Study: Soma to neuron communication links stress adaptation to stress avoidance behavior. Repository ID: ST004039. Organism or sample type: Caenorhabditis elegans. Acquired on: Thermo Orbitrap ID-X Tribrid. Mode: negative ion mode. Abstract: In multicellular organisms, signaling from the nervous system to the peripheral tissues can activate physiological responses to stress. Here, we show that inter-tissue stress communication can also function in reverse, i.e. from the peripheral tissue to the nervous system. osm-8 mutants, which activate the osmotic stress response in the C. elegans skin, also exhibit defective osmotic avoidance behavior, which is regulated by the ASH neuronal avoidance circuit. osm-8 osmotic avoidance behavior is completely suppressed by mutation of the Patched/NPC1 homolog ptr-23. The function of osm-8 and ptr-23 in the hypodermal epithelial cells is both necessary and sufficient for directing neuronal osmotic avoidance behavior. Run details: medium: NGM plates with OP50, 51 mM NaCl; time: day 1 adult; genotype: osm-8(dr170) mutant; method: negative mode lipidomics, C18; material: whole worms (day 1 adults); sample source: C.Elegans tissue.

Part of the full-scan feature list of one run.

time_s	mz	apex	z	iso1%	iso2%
665	1042.595	4.5e4	-	-	-
667	475.254	1.8e5	-	-	-
667	359.207	1.5e5	-	-	-
667	864.575	1.0e5	1	38	-
667	881.565	1.0e5	1	54	-
667	297.207	7.8e4	-	-	-
667	339.181	7.2e4	-	-	-
667	353.160	6.3e4	-	-	-
667	854.547	6.0e4	-	-	-
667	257.212	5.5e4	-	-	-
667	416.237	5.3e4	-	-	-
667	617.317	4.6e4	-	-	-
667	499.327	4.4e4	-	-	-
667	381.301	4.0e4	-	-	-
667	279.124	3.6e4	-	-	-
668	439.306	4.8e4	-	-	-
668	617.354	4.0e4	-	-	-
670	664.396	2.3e5	1	33	-
670	812.544	9.3e4	1	61	-
670	662.476	9.3e4	-	-	-
670	415.160	4.7e4	-	-	-
670	281.103	4.6e4	-	-	-
670	376.205	4.3e4	-	-	-
671	796.653	5.0e4	-	-	-
673	936.593	1.5e5	1	46	-
674	898.577	1.1e5	-	-	-
674	808.511	8.5e4	-	-	-
674	435.187	6.0e4	-	-	-
674	433.171	4.6e4	-	-	-
674	499.218	3.9e4	-	-	-
676	746.512	1.3e5	1	61	-
676	832.510	1.2e5	-	-	-
676	778.559	1.2e5	1	55	-
676	373.259	4.4e4	-	-	-
676	302.133	4.1e4	-	-	-
676	497.384	3.7e4	-	-	-
676	571.312	3.6e4	-	-	-
677	775.596	8.5e4	1	44	-
677	700.494	6.4e4	-	-	-
677	415.306	5.8e4	-	-	-
677	603.302	5.1e4	-	-	-
677	284.122	4.7e4	-	-	-
677	331.212	4.6e4	-	-	-
677	467.337	3.6e4	-	-	-
677	497.348	3.6e4	-	-	-
679	280.236	5.1e4	-	-	-
679	430.216	4.6e4	-	-	-
679	603.338	4.4e4	-	-	-
679	339.217	4.3e4	-	-	-
679	433.280	3.8e4	-	-	-
680	563.468	1.8e5	1	39	-
680	345.119	5.7e4	-	-	-
680	559.348	5.4e4	-	-	-
680	1472.069	5.2e4	1	131	-
680	367.176	5.0e4	-	-	-
682	519.281	1.6e5	1	35	-
682	485.275	5.7e4	-	-	-
682	573.328	5.5e4	-	-	-
682	499.327	4.9e4	-	-	-
682	1006.596	4.6e4	-	-	-
682	409.295	4.5e4	-	-	-
682	477.307	3.9e4	-	-	-
682	254.221	3.9e4	-	-	-
682	453.395	3.6e4	-	-	-
684	651.251	1.2e5	-	-	-
684	845.565	7.8e4	-	-	-
684	420.232	5.6e4	-	-	-
684	261.171	5.6e4	-	-	-
684	469.317	4.8e4	-	-	-
684	381.191	3.8e4	-	-	-
685	770.533	1.3e5	1	40	-
685	886.578	9.7e4	-	-	-
685	257.240	5.5e4	-	-	-
685	503.213	3.9e4	-	-	-
687	289.992	4.7e4	-	-	-
687	327.108	4.3e4	-	-	-
687	818.547	4.1e4	-	-	-
687	557.333	3.9e4	-	-	-
687	260.158	3.6e4	-	-	-
688	770.495	7.6e4	-	-	-
688	577.286	5.2e4	-	-	-
688	479.249	4.3e4	-	-	-
688	893.609	3.8e4	-	-	-
690	758.533	1.2e5	-	-	-
690	353.342	8.4e4	-	-	-
690	258.143	5.0e4	-	-	-
690	575.271	4.9e4	-	-	-
690	332.179	3.6e4	-	-	-
691	808.549	1.5e5	1	43	-
691	804.554	1.0e5	1	55	-
691	796.510	9.4e4	-	-	-
691	881.609	7.7e4	-	-	-
691	337.236	5.3e4	-	-	-
691	348.174	3.7e4	-	-	-
693	761.533	1.4e5	1	34	-
693	824.544	7.6e4	-	-	-
693	273.978	4.2e4	-	-	-
693	497.385	4.1e4	-	-	-
693	416.022	3.9e4	-	-	-
693	483.223	3.6e4	-	-	-
